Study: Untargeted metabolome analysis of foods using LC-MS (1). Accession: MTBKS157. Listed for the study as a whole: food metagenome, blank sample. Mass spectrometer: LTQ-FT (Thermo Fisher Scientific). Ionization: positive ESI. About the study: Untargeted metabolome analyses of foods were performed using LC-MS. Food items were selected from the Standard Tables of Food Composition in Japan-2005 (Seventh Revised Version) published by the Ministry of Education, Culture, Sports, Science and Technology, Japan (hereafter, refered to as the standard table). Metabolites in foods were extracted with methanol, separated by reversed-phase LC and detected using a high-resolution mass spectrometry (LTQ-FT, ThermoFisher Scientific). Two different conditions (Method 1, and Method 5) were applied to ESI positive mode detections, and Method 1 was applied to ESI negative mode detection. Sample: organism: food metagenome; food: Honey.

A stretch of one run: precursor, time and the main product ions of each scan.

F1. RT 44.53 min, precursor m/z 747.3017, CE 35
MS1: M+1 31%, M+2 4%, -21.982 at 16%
586.3370 / 1.00
730.2682 / 0.66
622.8389 / 0.58
568.6354 / 0.49
385.9044 / 0.37
385.2487 / 0.13
264.9662 / 0.12
275.3075 / 0.12
585.1067 / 0.11
719.3211 / 0.05

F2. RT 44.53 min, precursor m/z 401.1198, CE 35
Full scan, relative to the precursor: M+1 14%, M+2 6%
383.4259 / 1.00
382.2690 / 0.59
355.1318 / 0.34
299.0888 / 0.29
198.1320 / 0.12
341.1894 / 0.11
346.8676 / 0.11
228.2886 / 0.09
301.1374 / 0.08
385.2791 / 0.06
149.1971 / 0.05
310.9173 / 0.05
352.8577 / 0.04
227.2621 / 0.04

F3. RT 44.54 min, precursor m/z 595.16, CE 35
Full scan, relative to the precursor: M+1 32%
287.1546 / 1.00
449.1537 / 0.50
576.4518 / 0.16
577.5046 / 0.12
432.3961 / 0.07
505.0605 / 0.06
297.2378 / 0.05
489.4451 / 0.05
401.3130 / 0.04
457.1224 / 0.03
586.3891 / 0.03
534.9494 / 0.03
522.2894 / 0.02
373.1560 / 0.02

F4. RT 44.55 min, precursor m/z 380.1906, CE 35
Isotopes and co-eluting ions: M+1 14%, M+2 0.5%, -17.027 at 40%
345.0611 / 1.00
309.1068 / 0.43
363.0553 / 0.30
344.4088 / 0.13
200.9703 / 0.03
326.8804 / 0.02
343.4222 / 0.02
182.9952 / 0.01

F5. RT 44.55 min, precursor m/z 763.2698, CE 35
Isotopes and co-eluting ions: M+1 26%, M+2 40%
601.1345 / 1.00
703.2122 / 0.38
401.1870 / 0.32
643.1826 / 0.29
541.2291 / 0.15
439.2892 / 0.06
341.0781 / 0.05
673.2623 / 0.04
745.3058 / 0.04
481.0256 / 0.03
583.4031 / 0.02
239.1203 / 0.02
299.1442 / 0.02
510.7934 / 0.02

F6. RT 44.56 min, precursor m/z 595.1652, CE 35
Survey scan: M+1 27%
287.0548 / 1.00
449.0954 / 0.35
433.0010 / 0.03
576.4121 / 0.03
533.4763 / 0.02
491.3038 / 0.02
431.3580 / 0.02
268.9818 / 0.02
577.5335 / 0.02
523.5592 / 0.01
383.3461 / 0.01
551.7376 / 0.01
479.2849 / 0.01

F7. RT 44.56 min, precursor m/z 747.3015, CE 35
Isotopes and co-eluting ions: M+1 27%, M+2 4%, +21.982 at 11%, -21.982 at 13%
730.2694 / 1.00
586.2645 / 0.88
712.2877 / 0.50
415.8541 / 0.24
418.3409 / 0.22
652.4991 / 0.18
701.9663 / 0.17
682.6150 / 0.16
601.5939 / 0.15
385.3442 / 0.07
585.3109 / 0.07
424.2974 / 0.06
523.2249 / 0.05
687.6110 / 0.05

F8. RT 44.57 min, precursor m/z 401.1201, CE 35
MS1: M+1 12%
382.7120 / 1.00
299.3680 / 0.37
291.1917 / 0.35
391.6840 / 0.29
358.2360 / 0.24
383.4034 / 0.24
216.9227 / 0.18
194.0097 / 0.16
371.1534 / 0.14
357.3738 / 0.12
392.2898 / 0.11
267.2483 / 0.10
199.1720 / 0.09
311.1449 / 0.08

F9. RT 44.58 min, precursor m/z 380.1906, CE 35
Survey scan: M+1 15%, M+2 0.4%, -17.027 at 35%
345.0732 / 1.00
309.1531 / 0.45
362.9731 / 0.34
362.2276 / 0.05
326.8690 / 0.02
201.0559 / 0.02
331.3133 / 0.01

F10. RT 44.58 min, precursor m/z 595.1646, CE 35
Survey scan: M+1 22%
287.2048 / 1.00
449.1177 / 0.49
577.3798 / 0.13
523.4958 / 0.09
448.2257 / 0.05
432.3063 / 0.05
328.9081 / 0.04
554.4192 / 0.03
414.2137 / 0.03
408.4182 / 0.03
578.5211 / 0.02
416.1896 / 0.02
433.2576 / 0.02
254.9808 / 0.02

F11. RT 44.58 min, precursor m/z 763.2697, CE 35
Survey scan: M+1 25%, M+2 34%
601.1514 / 1.00
703.2107 / 0.41
642.9998 / 0.28
401.0352 / 0.20
541.1370 / 0.18
745.3716 / 0.07
439.4695 / 0.05
643.6234 / 0.05
673.0912 / 0.04
744.5384 / 0.03
433.3123 / 0.03
522.2125 / 0.03
341.0774 / 0.02
510.9002 / 0.02

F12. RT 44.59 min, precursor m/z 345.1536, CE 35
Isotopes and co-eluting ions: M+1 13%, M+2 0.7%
329.2277 / 1.00
184.9479 / 0.64
311.1248 / 0.62
203.0165 / 0.44
293.1804 / 0.31
281.0399 / 0.13
182.9524 / 0.09
263.0717 / 0.07
164.9794 / 0.06
201.0818 / 0.05
301.0584 / 0.05
202.0023 / 0.05
245.2394 / 0.04
265.0853 / 0.04

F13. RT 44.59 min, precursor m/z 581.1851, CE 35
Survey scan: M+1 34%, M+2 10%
401.1349 / 1.00
419.2831 / 0.77
563.2001 / 0.68
544.7675 / 0.33
521.4430 / 0.25
442.8375 / 0.24
519.4194 / 0.23
520.6450 / 0.22
527.0202 / 0.20
461.3193 / 0.17
252.2964 / 0.16
417.2598 / 0.13
434.8889 / 0.12
382.2878 / 0.11

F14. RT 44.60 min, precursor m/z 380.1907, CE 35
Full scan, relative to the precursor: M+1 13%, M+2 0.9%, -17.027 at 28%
345.0309 / 1.00
309.1002 / 0.28
362.9949 / 0.23
362.0594 / 0.05
200.8898 / 0.02
326.9961 / 0.01

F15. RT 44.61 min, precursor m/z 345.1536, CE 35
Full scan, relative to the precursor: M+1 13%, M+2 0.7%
329.1108 / 1.00
185.0644 / 0.43
202.8743 / 0.39
311.2169 / 0.39
293.1882 / 0.22
182.8962 / 0.21
280.8427 / 0.17
126.8869 / 0.11
274.1330 / 0.11
262.8592 / 0.03
251.1963 / 0.02
228.8265 / 0.02
272.9810 / 0.01

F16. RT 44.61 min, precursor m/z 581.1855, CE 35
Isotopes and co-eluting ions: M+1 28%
419.2238 / 1.00
562.8195 / 0.92
273.2108 / 0.77
563.5156 / 0.66
401.2307 / 0.60
527.1658 / 0.40
426.3747 / 0.27
432.2255 / 0.18
195.1840 / 0.18
418.3222 / 0.16
277.1935 / 0.16
461.0226 / 0.16
358.9423 / 0.16
435.1854 / 0.16

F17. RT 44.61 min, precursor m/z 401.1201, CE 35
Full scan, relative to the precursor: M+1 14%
382.3024 / 1.00
383.1975 / 0.86
198.1867 / 0.46
384.3542 / 0.30
341.1695 / 0.24
216.0978 / 0.22
392.8156 / 0.21
310.8139 / 0.21
365.1100 / 0.20
299.0637 / 0.19
328.8923 / 0.19
387.2213 / 0.17
239.0739 / 0.16
199.0459 / 0.12

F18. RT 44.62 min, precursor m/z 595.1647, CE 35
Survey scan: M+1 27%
288.1691 / 1.00
287.0560 / 0.92
450.1629 / 0.41
578.3237 / 0.30
449.1235 / 0.20
416.0875 / 0.17
577.1453 / 0.15
507.4731 / 0.13
434.2653 / 0.11
505.9365 / 0.09
583.2291 / 0.05
461.3764 / 0.05
421.3077 / 0.04
514.5007 / 0.04

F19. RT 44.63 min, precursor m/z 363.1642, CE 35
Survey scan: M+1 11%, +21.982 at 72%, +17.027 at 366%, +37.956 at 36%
345.2104 / 1.00
309.0097 / 0.50
327.0972 / 0.31
316.9790 / 0.28
354.3305 / 0.17
257.0120 / 0.09
263.1499 / 0.09
271.2438 / 0.08
319.3581 / 0.08
287.0922 / 0.07
228.0160 / 0.07
325.0523 / 0.07
285.3315 / 0.07
346.0394 / 0.06

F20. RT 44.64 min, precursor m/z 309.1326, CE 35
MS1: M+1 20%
291.0443 / 1.00
215.1493 / 0.18
263.1796 / 0.08
164.9645 / 0.07
163.0480 / 0.07
273.2369 / 0.05
217.0331 / 0.05
264.2743 / 0.05
137.0246 / 0.05
183.0350 / 0.05
149.0072 / 0.05
173.1758 / 0.04
245.1427 / 0.04
147.0719 / 0.04

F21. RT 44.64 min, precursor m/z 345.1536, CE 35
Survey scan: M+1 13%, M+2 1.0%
329.1254 / 1.00
185.0558 / 0.74
311.1470 / 0.62
202.9409 / 0.53
293.1321 / 0.21
184.1051 / 0.14
281.1208 / 0.11
330.3759 / 0.08
274.1055 / 0.07
167.1344 / 0.07
265.2412 / 0.05
164.9180 / 0.04
331.8573 / 0.04
259.0993 / 0.03

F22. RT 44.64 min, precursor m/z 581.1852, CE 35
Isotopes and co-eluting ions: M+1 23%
401.2315 / 1.00
419.1002 / 0.96
563.2773 / 0.64
562.2724 / 0.53
417.2663 / 0.45
435.1607 / 0.40
563.9219 / 0.32
491.2538 / 0.30
572.3542 / 0.26
545.3328 / 0.25
521.1349 / 0.24
460.8713 / 0.22
536.7549 / 0.21
383.1309 / 0.18

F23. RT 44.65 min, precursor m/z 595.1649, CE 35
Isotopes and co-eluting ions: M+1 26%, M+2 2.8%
288.1028 / 1.00
287.0768 / 0.86
449.9848 / 0.29
578.5861 / 0.29
449.1718 / 0.26
577.7425 / 0.21
587.1708 / 0.17
416.2294 / 0.14
506.2228 / 0.12
434.5046 / 0.10
431.8985 / 0.09
560.3183 / 0.07
490.2802 / 0.05
552.3524 / 0.05

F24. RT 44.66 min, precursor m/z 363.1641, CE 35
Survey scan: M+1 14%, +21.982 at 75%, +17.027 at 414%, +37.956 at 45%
345.1177 / 1.00
309.1967 / 0.52
327.1345 / 0.18
318.3588 / 0.10
319.3911 / 0.08
183.0845 / 0.08
250.2159 / 0.07
302.7463 / 0.05
272.9358 / 0.05
340.8627 / 0.04
317.2531 / 0.04
346.2319 / 0.03
201.1884 / 0.03
286.8123 / 0.02

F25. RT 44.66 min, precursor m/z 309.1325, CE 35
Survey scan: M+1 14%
291.1564 / 1.00
215.0330 / 0.11
165.0477 / 0.09
182.9353 / 0.09
163.0434 / 0.05
217.1306 / 0.04
149.0014 / 0.04
137.0559 / 0.04
245.1566 / 0.03
187.1083 / 0.03
273.1032 / 0.03
265.0836 / 0.03
227.2137 / 0.03
263.1380 / 0.03

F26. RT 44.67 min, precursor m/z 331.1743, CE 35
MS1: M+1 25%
313.2143 / 1.00
168.9762 / 0.94
295.1119 / 0.54
187.0886 / 0.47
150.9869 / 0.30
145.0357 / 0.14
122.8772 / 0.11
223.2216 / 0.10
231.2215 / 0.10
127.0267 / 0.08
303.1049 / 0.07
285.0929 / 0.07
220.8632 / 0.07
287.1783 / 0.05

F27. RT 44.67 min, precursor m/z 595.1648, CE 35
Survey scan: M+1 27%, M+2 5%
287.1620 / 1.00
288.1063 / 0.75
450.0554 / 0.44
577.3419 / 0.34
415.8706 / 0.16
578.3076 / 0.15
432.9639 / 0.15
329.0993 / 0.09
505.6139 / 0.08
448.9798 / 0.05
390.2432 / 0.05
475.7239 / 0.05
506.2201 / 0.04
532.0809 / 0.04

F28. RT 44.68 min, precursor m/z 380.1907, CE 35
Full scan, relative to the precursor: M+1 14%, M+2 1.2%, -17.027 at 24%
347.1470 / 1.00
364.2403 / 0.06
340.9962 / 0.03
345.1616 / 0.03
310.8649 / 0.03
364.9828 / 0.03
327.2088 / 0.02
337.3634 / 0.02
328.3181 / 0.01
200.9236 / 0.01
298.9554 / 0.01

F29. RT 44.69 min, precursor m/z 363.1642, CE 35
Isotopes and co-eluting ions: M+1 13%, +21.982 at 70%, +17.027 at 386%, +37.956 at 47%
345.0744 / 1.00
289.9042 / 0.68
309.3801 / 0.59
299.2344 / 0.48
346.2709 / 0.28
318.8048 / 0.27
327.1714 / 0.25
227.1422 / 0.24
317.2374 / 0.23
354.4203 / 0.21
303.1782 / 0.19
263.8904 / 0.19
124.0222 / 0.19
286.8097 / 0.18

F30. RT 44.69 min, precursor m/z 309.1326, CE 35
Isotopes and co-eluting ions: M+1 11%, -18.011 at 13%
291.1029 / 1.00
215.0414 / 0.17
165.1004 / 0.15
264.2529 / 0.11
245.1591 / 0.09
182.9957 / 0.08
217.0461 / 0.06
163.0620 / 0.05
149.0860 / 0.05
263.0747 / 0.05
136.9653 / 0.04
273.1353 / 0.04
227.1482 / 0.04
187.1166 / 0.04

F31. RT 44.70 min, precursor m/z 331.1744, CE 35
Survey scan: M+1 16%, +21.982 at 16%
313.0695 / 1.00
186.9515 / 0.74
168.8533 / 0.54
150.9210 / 0.42
295.1494 / 0.42
123.1007 / 0.25
259.0359 / 0.22
126.8936 / 0.21
108.8857 / 0.17
314.0739 / 0.12
133.0822 / 0.09
231.0902 / 0.08
96.8713 / 0.07
213.2467 / 0.06

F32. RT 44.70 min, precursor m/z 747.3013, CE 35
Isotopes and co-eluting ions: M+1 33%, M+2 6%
731.1192 / 1.00
587.1373 / 0.88
713.1077 / 0.80
387.0096 / 0.62
689.1521 / 0.38
369.0645 / 0.28
385.3084 / 0.22
569.1459 / 0.21
441.1275 / 0.16
695.1865 / 0.15
719.2455 / 0.13
641.0240 / 0.11
513.0514 / 0.09
595.4929 / 0.09

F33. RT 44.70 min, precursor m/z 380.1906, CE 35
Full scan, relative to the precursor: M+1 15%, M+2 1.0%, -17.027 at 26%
347.1046 / 1.00
364.3685 / 0.14
340.6967 / 0.06
365.3758 / 0.06
373.1790 / 0.06
345.0838 / 0.04
327.2656 / 0.03
363.4475 / 0.03
202.9727 / 0.03
311.2170 / 0.02
329.3364 / 0.02
309.2178 / 0.02
252.0930 / 0.01
298.9601 / 0.01

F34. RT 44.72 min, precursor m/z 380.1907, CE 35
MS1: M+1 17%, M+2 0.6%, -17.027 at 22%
347.0725 / 1.00
373.0941 / 0.09
291.7190 / 0.07
364.9327 / 0.06
364.1919 / 0.05
345.0737 / 0.04
311.2641 / 0.04
202.8462 / 0.03
341.0704 / 0.02
290.9594 / 0.02
200.9543 / 0.02
327.0283 / 0.01
182.9427 / 0.01
338.3102 / 0.01

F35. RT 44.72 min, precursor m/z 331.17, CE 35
313.0836 / 1.00
168.9767 / 0.52
187.0339 / 0.37
150.8394 / 0.28
123.0462 / 0.23
295.1811 / 0.21
259.1161 / 0.14
126.9778 / 0.12
277.0827 / 0.11
109.0606 / 0.07
231.1839 / 0.07
285.1652 / 0.06
213.1680 / 0.06
96.9289 / 0.05

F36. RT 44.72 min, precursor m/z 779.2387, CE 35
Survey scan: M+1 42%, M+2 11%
417.1613 / 1.00
418.2287 / 0.76
618.0872 / 0.73
617.0413 / 0.41
762.1596 / 0.40
416.2497 / 0.21
357.0573 / 0.21
720.1277 / 0.21
399.2321 / 0.15
358.0153 / 0.13
315.0472 / 0.13
400.1514 / 0.10
326.9983 / 0.09
296.9861 / 0.08

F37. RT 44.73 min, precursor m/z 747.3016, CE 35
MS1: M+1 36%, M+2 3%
731.1539 / 1.00
587.2524 / 0.72
387.1163 / 0.39
713.2446 / 0.33
569.1841 / 0.23
369.1548 / 0.14
513.0668 / 0.13
695.0910 / 0.13
689.1629 / 0.12
471.0773 / 0.09
459.0447 / 0.08
385.0552 / 0.08
351.2840 / 0.08
658.8505 / 0.08

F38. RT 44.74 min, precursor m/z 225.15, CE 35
207.0715 / 1.00
181.0908 / 0.19
107.0159 / 0.14
189.1537 / 0.10
100.9976 / 0.09
121.1248 / 0.06
179.0596 / 0.05
162.9487 / 0.04
161.0862 / 0.03
151.1435 / 0.02
165.1387 / 0.02
104.8540 / 0.01
171.0676 / 0.01
122.9532 / 0.01

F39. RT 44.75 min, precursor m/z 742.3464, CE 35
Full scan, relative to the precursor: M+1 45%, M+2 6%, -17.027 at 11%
724.2004 / 1.00
714.5383 / 0.56
580.1472 / 0.54
706.3324 / 0.47
711.6005 / 0.26
612.3818 / 0.20
581.2408 / 0.10
418.1783 / 0.10
545.5187 / 0.09
354.4042 / 0.08
696.1148 / 0.07
609.9530 / 0.05

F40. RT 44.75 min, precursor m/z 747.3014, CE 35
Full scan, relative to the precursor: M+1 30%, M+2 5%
731.1503 / 1.00
587.2854 / 0.49
713.1122 / 0.27
387.2120 / 0.25
569.3041 / 0.20
689.2730 / 0.08
581.5351 / 0.08
459.0812 / 0.07
641.0638 / 0.07
369.0465 / 0.07
568.1617 / 0.07
513.1858 / 0.07
694.8490 / 0.07
719.5628 / 0.06

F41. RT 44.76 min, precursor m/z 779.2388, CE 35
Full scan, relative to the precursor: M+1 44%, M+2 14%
618.0056 / 1.00
418.2558 / 0.56
417.1879 / 0.55
720.1969 / 0.24
762.1431 / 0.22
759.8132 / 0.20
356.9200 / 0.20
660.1642 / 0.19
616.7625 / 0.18
340.1613 / 0.18
399.1789 / 0.15
600.0909 / 0.13
254.9736 / 0.10
381.3203 / 0.10

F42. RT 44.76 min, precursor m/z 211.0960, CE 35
179.0533 / 1.00
169.9972 / 0.03
192.9763 / 0.02
169.0161 / 0.01

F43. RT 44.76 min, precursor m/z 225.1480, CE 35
207.0882 / 1.00
181.1039 / 0.40
107.0500 / 0.14
101.0161 / 0.13
178.9735 / 0.13
189.1080 / 0.09
161.2023 / 0.07
137.1435 / 0.03
163.0019 / 0.03
177.0910 / 0.01
182.8083 / 0.01
109.0757 / 0.01
135.1609 / 0.01
208.7776 / 0.01

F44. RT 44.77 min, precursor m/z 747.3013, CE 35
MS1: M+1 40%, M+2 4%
585.2402 / 1.00
385.3334 / 0.88
729.4604 / 0.30
719.5927 / 0.21
650.1598 / 0.19
711.5206 / 0.19
687.2896 / 0.18
572.8299 / 0.13
655.5108 / 0.12
286.9959 / 0.11
461.2426 / 0.10
730.4874 / 0.10
265.1239 / 0.09
384.7280 / 0.09

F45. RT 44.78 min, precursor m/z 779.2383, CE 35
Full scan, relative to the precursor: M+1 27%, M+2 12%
417.0367 / 1.00
616.9816 / 0.61
357.0216 / 0.18
399.1295 / 0.16
761.0361 / 0.14
719.0644 / 0.14
297.0522 / 0.10
255.0923 / 0.09
598.9905 / 0.08
381.1439 / 0.05
314.9842 / 0.05
327.0487 / 0.04
455.2915 / 0.04
659.1041 / 0.04

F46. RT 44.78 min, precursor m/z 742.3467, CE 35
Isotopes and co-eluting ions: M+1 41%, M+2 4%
724.2346 / 1.00
580.3099 / 0.30
699.0948 / 0.12
544.8697 / 0.12
697.4329 / 0.11
562.2108 / 0.10
706.5969 / 0.09
713.4086 / 0.07
598.5526 / 0.07
421.2632 / 0.06
531.4124 / 0.05
730.8431 / 0.05
590.5711 / 0.05
720.7440 / 0.05

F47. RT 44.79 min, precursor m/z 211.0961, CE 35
179.0682 / 1.00
170.0829 / 0.06
169.0224 / 0.02
193.0405 / 0.02

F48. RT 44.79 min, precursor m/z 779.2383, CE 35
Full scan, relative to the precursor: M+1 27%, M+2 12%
417.1599 / 1.00
418.1539 / 0.83
618.0889 / 0.56
357.0773 / 0.31
720.1075 / 0.30
617.0293 / 0.25
762.2136 / 0.20
399.4163 / 0.17
400.2542 / 0.14
297.0850 / 0.13
761.2047 / 0.13
456.3007 / 0.10
690.2354 / 0.09
382.3330 / 0.09

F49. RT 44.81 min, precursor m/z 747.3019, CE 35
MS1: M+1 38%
585.1968 / 1.00
561.3528 / 0.76
385.1068 / 0.72
729.5385 / 0.64
728.3889 / 0.61
481.1356 / 0.41
711.2623 / 0.37
427.2244 / 0.19
451.1089 / 0.18
569.9999 / 0.16
567.3780 / 0.16
547.3554 / 0.12
723.4659 / 0.10
552.9855 / 0.10

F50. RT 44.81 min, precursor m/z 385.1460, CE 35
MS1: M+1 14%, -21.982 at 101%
367.1564 / 1.00
223.0587 / 0.95
325.1284 / 0.73
295.2067 / 0.31
349.1630 / 0.08
264.9279 / 0.06
224.2432 / 0.04
336.8773 / 0.04
307.1039 / 0.03
376.1570 / 0.03
339.0345 / 0.03
240.9225 / 0.02
355.2437 / 0.02
335.2975 / 0.02

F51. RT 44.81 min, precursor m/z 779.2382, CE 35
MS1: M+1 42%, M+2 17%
417.0135 / 1.00
617.1149 / 0.49
297.1471 / 0.22
399.2288 / 0.21
357.0264 / 0.19
719.1179 / 0.16
765.3307 / 0.12
381.0717 / 0.11
272.9662 / 0.09
455.2406 / 0.08
557.2307 / 0.07
599.1016 / 0.07
761.0384 / 0.07
255.0430 / 0.06

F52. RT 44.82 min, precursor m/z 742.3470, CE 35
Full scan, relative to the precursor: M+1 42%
724.1663 / 1.00
698.2066 / 0.26
559.1695 / 0.19
691.6259 / 0.15
725.4870 / 0.14
706.1314 / 0.12
580.3099 / 0.12
622.5160 / 0.11
637.3716 / 0.08
662.3117 / 0.08
596.4110 / 0.08
658.3690 / 0.06
616.0034 / 0.06
309.1339 / 0.06

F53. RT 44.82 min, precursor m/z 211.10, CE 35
178.9875 / 1.00
170.1376 / 0.04
192.9702 / 0.01

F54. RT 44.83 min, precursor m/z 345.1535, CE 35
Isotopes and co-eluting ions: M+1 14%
182.9016 / 1.00
327.1698 / 0.61
201.0470 / 0.58
291.0602 / 0.48
165.0086 / 0.27
309.1520 / 0.26
126.9765 / 0.12
245.1323 / 0.10
263.1008 / 0.05
136.9191 / 0.04
273.0674 / 0.04
154.9763 / 0.04
108.8779 / 0.04
144.9577 / 0.04

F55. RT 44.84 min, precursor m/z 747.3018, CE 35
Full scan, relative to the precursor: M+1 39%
385.2075 / 1.00
585.0176 / 0.80
729.4052 / 0.46
631.8340 / 0.22
423.3442 / 0.17
711.3027 / 0.16
687.2908 / 0.13
381.9529 / 0.11
525.0729 / 0.10
723.9000 / 0.10
734.8196 / 0.09
457.0198 / 0.09
728.5297 / 0.07
719.5113 / 0.07

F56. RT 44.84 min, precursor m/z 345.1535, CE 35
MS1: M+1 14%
328.0870 / 1.00
182.9833 / 0.69
184.0091 / 0.68
201.9589 / 0.59
292.1942 / 0.54
200.9191 / 0.40
310.1920 / 0.28
166.0540 / 0.24
165.0037 / 0.17
126.9831 / 0.16
327.3441 / 0.14
246.1623 / 0.13
137.1439 / 0.08
279.0290 / 0.08

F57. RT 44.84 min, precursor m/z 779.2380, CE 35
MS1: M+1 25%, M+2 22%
417.3540 / 1.00
617.2388 / 0.99
416.7316 / 0.49
761.1303 / 0.45
357.0002 / 0.35
719.2188 / 0.22
616.5915 / 0.20
327.0786 / 0.14
297.1497 / 0.13
315.0702 / 0.12
399.0825 / 0.10
507.1141 / 0.08
255.0824 / 0.07
527.1245 / 0.07

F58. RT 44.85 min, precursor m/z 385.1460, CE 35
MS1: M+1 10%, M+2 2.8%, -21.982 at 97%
367.2253 / 1.00
223.1075 / 0.95
325.1219 / 0.82
295.1150 / 0.40
349.0990 / 0.15
265.1375 / 0.06
276.9584 / 0.04
368.2317 / 0.04
258.9760 / 0.04
337.1301 / 0.04
326.1384 / 0.03
185.0475 / 0.02
224.0986 / 0.02
350.2061 / 0.02

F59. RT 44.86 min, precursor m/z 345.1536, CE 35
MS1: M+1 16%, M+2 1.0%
182.9098 / 1.00
327.1029 / 0.64
200.8904 / 0.61
291.0161 / 0.41
165.0519 / 0.29
309.2135 / 0.27
126.9984 / 0.15
245.0739 / 0.09
144.9403 / 0.05
263.0981 / 0.04
137.0293 / 0.04
155.0020 / 0.04
109.0486 / 0.03
273.1308 / 0.02

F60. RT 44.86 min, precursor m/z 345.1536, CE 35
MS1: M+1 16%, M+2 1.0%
328.2016 / 1.00
182.9283 / 0.98
183.8891 / 0.92
292.0383 / 0.88
310.0561 / 0.81
201.9539 / 0.67
200.9441 / 0.47
165.9878 / 0.32
165.0262 / 0.20
126.9626 / 0.18
279.0873 / 0.14
246.1197 / 0.13
127.9165 / 0.10
228.1243 / 0.10

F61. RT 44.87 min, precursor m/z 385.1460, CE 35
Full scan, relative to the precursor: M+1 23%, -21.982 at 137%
367.1933 / 1.00
223.1237 / 0.79
325.1665 / 0.73
295.1473 / 0.34
349.2323 / 0.08
276.9246 / 0.05
265.1521 / 0.05
326.1503 / 0.03
355.1652 / 0.03
365.1094 / 0.02
185.0203 / 0.02
319.1710 / 0.01
368.2749 / 0.01
224.2267 / 0.01

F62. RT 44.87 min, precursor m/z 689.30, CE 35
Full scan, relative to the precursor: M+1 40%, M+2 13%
671.1197 / 1.00
543.4527 / 0.62
653.2634 / 0.58
527.3555 / 0.51
672.1376 / 0.31
496.3925 / 0.28
250.2968 / 0.28
662.0742 / 0.28
402.2855 / 0.25
542.5755 / 0.24
345.3194 / 0.24
635.2753 / 0.22
417.2003 / 0.22
526.4594 / 0.20

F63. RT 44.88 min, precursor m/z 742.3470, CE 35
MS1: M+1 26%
725.4211 / 1.00
581.1885 / 0.96
653.3501 / 0.57
683.2379 / 0.40
563.2667 / 0.29
697.8870 / 0.28
611.2469 / 0.27
611.8911 / 0.26
599.1210 / 0.26
647.0873 / 0.24
441.2733 / 0.23
654.1360 / 0.22
664.1304 / 0.21
726.5743 / 0.16

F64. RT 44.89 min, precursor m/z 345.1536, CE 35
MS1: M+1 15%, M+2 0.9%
182.9115 / 1.00
327.1052 / 0.66
200.9610 / 0.61
291.0432 / 0.41
165.0423 / 0.24
309.1589 / 0.22
127.0009 / 0.14
245.0624 / 0.08
137.0696 / 0.04
144.8854 / 0.03
273.1162 / 0.03
263.1703 / 0.02
255.1287 / 0.02
155.0367 / 0.02

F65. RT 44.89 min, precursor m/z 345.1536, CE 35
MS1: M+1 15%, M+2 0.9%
328.3066 / 1.00
183.9620 / 0.99
292.0513 / 0.78
182.9046 / 0.65
202.0137 / 0.61
200.8779 / 0.44
310.1236 / 0.35
165.9726 / 0.29
126.9105 / 0.16
263.9186 / 0.12
246.0400 / 0.10
165.0880 / 0.06
127.9160 / 0.06
274.1584 / 0.05

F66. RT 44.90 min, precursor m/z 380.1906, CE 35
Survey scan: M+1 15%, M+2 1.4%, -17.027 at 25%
346.0643 / 1.00
291.1018 / 0.50
345.2962 / 0.44
364.0600 / 0.36
362.9004 / 0.31
310.3090 / 0.29
251.9158 / 0.06
309.6742 / 0.06
319.9997 / 0.05
328.1806 / 0.05
237.2048 / 0.05
265.2913 / 0.04
358.2053 / 0.03
202.1088 / 0.03

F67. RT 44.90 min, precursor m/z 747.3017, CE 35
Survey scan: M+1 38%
730.4816 / 1.00
688.2692 / 0.95
386.3889 / 0.87
586.2531 / 0.84
704.1953 / 0.77
526.2795 / 0.71
585.3750 / 0.54
729.8347 / 0.53
618.5868 / 0.35
568.3145 / 0.32
570.4583 / 0.31
256.0005 / 0.27
599.3386 / 0.24
597.5758 / 0.23

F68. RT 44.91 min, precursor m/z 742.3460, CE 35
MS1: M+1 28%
726.5675 / 1.00
684.4554 / 0.49
546.4566 / 0.43
538.2481 / 0.30
612.5905 / 0.29
519.4080 / 0.26
351.8104 / 0.23
535.3211 / 0.16
685.4227 / 0.12
563.5177 / 0.09

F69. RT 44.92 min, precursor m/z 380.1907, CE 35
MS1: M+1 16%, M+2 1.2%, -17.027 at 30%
346.1849 / 1.00
291.2155 / 0.37
363.3322 / 0.37
310.1842 / 0.30
364.0878 / 0.28
345.0475 / 0.10
299.6751 / 0.02
252.1192 / 0.02
349.8246 / 0.02
238.9225 / 0.01
339.6796 / 0.01
202.0054 / 0.01
232.8283 / 0.01
328.0634 / 0.01

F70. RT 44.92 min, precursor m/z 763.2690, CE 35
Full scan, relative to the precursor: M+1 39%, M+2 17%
601.1916 / 1.00
401.1259 / 0.31
643.1542 / 0.29
703.2520 / 0.22
439.3229 / 0.08
702.6202 / 0.07
745.5176 / 0.07
673.1992 / 0.07
541.0759 / 0.06
583.1821 / 0.06
341.1627 / 0.04
744.7875 / 0.04
311.2916 / 0.03
511.0117 / 0.03

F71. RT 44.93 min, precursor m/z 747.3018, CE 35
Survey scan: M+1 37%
729.6509 / 1.00
586.2875 / 0.80
385.1324 / 0.69
386.2740 / 0.66
730.4352 / 0.52
712.4406 / 0.49
688.2536 / 0.28
568.0560 / 0.26
620.5946 / 0.23
424.0605 / 0.21
658.8340 / 0.20
726.2768 / 0.17
325.2596 / 0.17
526.3978 / 0.17

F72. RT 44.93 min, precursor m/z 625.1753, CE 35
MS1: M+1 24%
317.1387 / 1.00
607.3071 / 0.88
606.1694 / 0.73
479.0900 / 0.49
564.6083 / 0.35
602.6184 / 0.33
589.3223 / 0.21
463.1002 / 0.20
576.6229 / 0.20
580.1851 / 0.17
615.8441 / 0.16
535.2917 / 0.16
301.2450 / 0.16
420.7949 / 0.14

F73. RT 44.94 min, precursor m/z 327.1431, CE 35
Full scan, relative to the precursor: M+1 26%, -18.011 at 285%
309.0650 / 1.00
201.1342 / 0.66
258.0191 / 0.58
291.1124 / 0.26
182.9619 / 0.25
165.0456 / 0.21
137.0050 / 0.10
250.9530 / 0.09
230.1850 / 0.07
281.2099 / 0.06
126.9557 / 0.05
225.0848 / 0.04
262.8928 / 0.04
273.1059 / 0.03

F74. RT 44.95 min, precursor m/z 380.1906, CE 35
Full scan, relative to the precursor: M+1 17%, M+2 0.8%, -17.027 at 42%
345.2117 / 1.00
362.8187 / 0.55
309.0866 / 0.28
200.9222 / 0.04
327.1049 / 0.02
361.1707 / 0.01

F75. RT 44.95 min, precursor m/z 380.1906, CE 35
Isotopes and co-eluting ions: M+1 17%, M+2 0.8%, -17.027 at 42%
346.2760 / 1.00
363.3105 / 0.44
291.2600 / 0.33
364.0387 / 0.29
310.2547 / 0.21
372.3268 / 0.11
309.3278 / 0.11
332.0270 / 0.08
201.8483 / 0.07
252.2098 / 0.07
327.1222 / 0.06
323.2827 / 0.05
335.0985 / 0.04
319.1683 / 0.03

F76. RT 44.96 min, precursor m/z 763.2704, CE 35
601.1061 / 1.00
401.0267 / 0.43
703.2114 / 0.32
643.2394 / 0.24
745.3047 / 0.15
540.9880 / 0.14
311.2826 / 0.06
704.4731 / 0.05
481.0785 / 0.05
438.9355 / 0.04
340.9483 / 0.04
511.0942 / 0.04
439.7228 / 0.03
419.0992 / 0.02

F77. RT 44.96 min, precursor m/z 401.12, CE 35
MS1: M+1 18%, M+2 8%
383.3640 / 1.00
382.4352 / 0.53
340.1252 / 0.18
300.2208 / 0.17
199.1235 / 0.16
354.2804 / 0.14
198.0126 / 0.13
257.2532 / 0.10
365.2973 / 0.08
336.9233 / 0.07
340.9421 / 0.06
258.1397 / 0.06
216.8910 / 0.06
145.0785 / 0.05

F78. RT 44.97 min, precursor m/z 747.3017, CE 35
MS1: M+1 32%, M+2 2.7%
730.0325 / 1.00
669.7292 / 0.81
385.3743 / 0.68
586.3734 / 0.58
721.4871 / 0.53
689.1599 / 0.33
572.3820 / 0.28
585.1755 / 0.21
693.4604 / 0.20
712.1895 / 0.20
525.4539 / 0.19
535.1073 / 0.12
424.0500 / 0.12
370.1546 / 0.08

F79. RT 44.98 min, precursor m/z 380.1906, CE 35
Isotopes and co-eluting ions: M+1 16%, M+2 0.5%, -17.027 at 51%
344.9663 / 1.00
362.8827 / 0.44
309.0996 / 0.26
362.1086 / 0.05
331.0951 / 0.03
201.0385 / 0.02
361.3222 / 0.02
327.1252 / 0.02

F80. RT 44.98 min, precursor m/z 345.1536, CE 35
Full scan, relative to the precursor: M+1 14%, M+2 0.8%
329.1633 / 1.00
184.9759 / 0.75
203.0436 / 0.39
311.3395 / 0.38
293.1453 / 0.19
310.7149 / 0.16
328.2731 / 0.15
280.9266 / 0.10
268.8387 / 0.08
183.0511 / 0.07
183.8938 / 0.07
265.1614 / 0.07
126.9648 / 0.07
201.9754 / 0.05

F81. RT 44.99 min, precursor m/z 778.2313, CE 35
616.1052 / 1.00
416.0995 / 0.80
760.2854 / 0.77
719.1330 / 0.56
476.1553 / 0.44
506.0684 / 0.44
718.2363 / 0.36
415.3683 / 0.33
617.0286 / 0.32
355.9506 / 0.30
615.2441 / 0.29
759.5654 / 0.28
742.1996 / 0.24
357.1572 / 0.21

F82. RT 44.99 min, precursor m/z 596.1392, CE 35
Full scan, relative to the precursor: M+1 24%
415.8575 / 1.00
577.2767 / 0.65
578.1766 / 0.50
476.0075 / 0.37
549.2679 / 0.34
586.8570 / 0.28
430.4202 / 0.28
434.4153 / 0.24
436.0098 / 0.23
559.3943 / 0.19
385.1840 / 0.18
227.9875 / 0.18
385.9598 / 0.18
337.2026 / 0.15

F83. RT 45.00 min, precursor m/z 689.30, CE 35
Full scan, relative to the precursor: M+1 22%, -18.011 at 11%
671.4203 / 1.00
653.1539 / 0.50
656.1999 / 0.42
542.5253 / 0.40
523.5014 / 0.40
550.3205 / 0.36
677.4402 / 0.36
398.3134 / 0.34
525.6476 / 0.33
524.4853 / 0.32
652.3671 / 0.28
601.0449 / 0.22
575.7205 / 0.20
321.3690 / 0.20

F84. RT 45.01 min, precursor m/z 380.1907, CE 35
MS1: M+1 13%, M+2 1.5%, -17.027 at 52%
345.1437 / 1.00
363.0227 / 0.55
309.1490 / 0.31
344.3957 / 0.24
362.1858 / 0.14
200.9635 / 0.02
371.0540 / 0.02
326.9960 / 0.01
331.0886 / 0.01

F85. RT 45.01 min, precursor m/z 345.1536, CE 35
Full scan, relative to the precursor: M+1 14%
329.1373 / 1.00
185.0021 / 0.79
311.1891 / 0.76
202.9192 / 0.54
293.1381 / 0.29
280.8152 / 0.16
182.9253 / 0.09
126.9257 / 0.08
268.8362 / 0.08
184.0886 / 0.08
265.2278 / 0.04
330.0671 / 0.03
301.1024 / 0.03
256.0662 / 0.03

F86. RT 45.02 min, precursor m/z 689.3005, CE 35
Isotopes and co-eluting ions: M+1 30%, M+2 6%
670.8685 / 1.00
671.5201 / 0.99
653.1105 / 0.81
527.2073 / 0.27
640.1404 / 0.22
667.8147 / 0.20
458.0435 / 0.20
309.1489 / 0.16
615.7178 / 0.14
569.3230 / 0.13
598.4420 / 0.12
669.4452 / 0.12
250.1917 / 0.11
354.9375 / 0.10

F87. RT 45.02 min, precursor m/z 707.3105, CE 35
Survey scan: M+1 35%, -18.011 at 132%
688.3241 / 1.00
560.4725 / 0.66
503.2291 / 0.55
545.2007 / 0.38
689.5055 / 0.36
587.1612 / 0.27
323.3868 / 0.24
431.0169 / 0.24
592.1796 / 0.22
647.6239 / 0.16
623.5294 / 0.14
576.7264 / 0.13
378.2734 / 0.12

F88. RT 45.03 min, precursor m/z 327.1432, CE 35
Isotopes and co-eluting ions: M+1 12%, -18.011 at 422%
309.1853 / 1.00
165.1400 / 0.34
291.1187 / 0.31
280.9995 / 0.24
182.9979 / 0.23
200.9408 / 0.21
249.0735 / 0.14
137.0910 / 0.12
258.2281 / 0.10
255.0991 / 0.07
154.8330 / 0.06
226.2199 / 0.06
310.1769 / 0.05
227.0604 / 0.05

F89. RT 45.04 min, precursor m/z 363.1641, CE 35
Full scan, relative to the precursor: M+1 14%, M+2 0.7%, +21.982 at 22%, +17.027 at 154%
344.9462 / 1.00
309.2268 / 0.29
326.9149 / 0.18
317.3182 / 0.04
314.3173 / 0.04
291.1859 / 0.03
346.0582 / 0.03
209.1386 / 0.02
353.8544 / 0.02
301.2599 / 0.02
319.1135 / 0.02
333.2759 / 0.01
181.2231 / 0.01
247.1171 / 0.01

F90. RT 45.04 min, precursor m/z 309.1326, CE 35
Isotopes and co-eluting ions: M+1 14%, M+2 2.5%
291.0230 / 1.00
215.1474 / 0.13
165.0180 / 0.07
217.1328 / 0.06
245.1121 / 0.06
162.9511 / 0.05
148.9497 / 0.05
263.1674 / 0.04
183.1169 / 0.04
136.9848 / 0.04
233.1762 / 0.03
135.0189 / 0.03
173.1134 / 0.03
227.1277 / 0.03

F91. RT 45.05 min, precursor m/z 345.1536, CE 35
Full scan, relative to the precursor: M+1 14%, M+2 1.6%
329.0405 / 1.00
185.0926 / 0.75
311.1517 / 0.60
202.8772 / 0.50
292.9644 / 0.24
280.8384 / 0.16
268.9034 / 0.10
265.1729 / 0.07
126.9934 / 0.06
183.9940 / 0.06
182.9061 / 0.05
273.9700 / 0.03
270.1744 / 0.03
330.0203 / 0.03
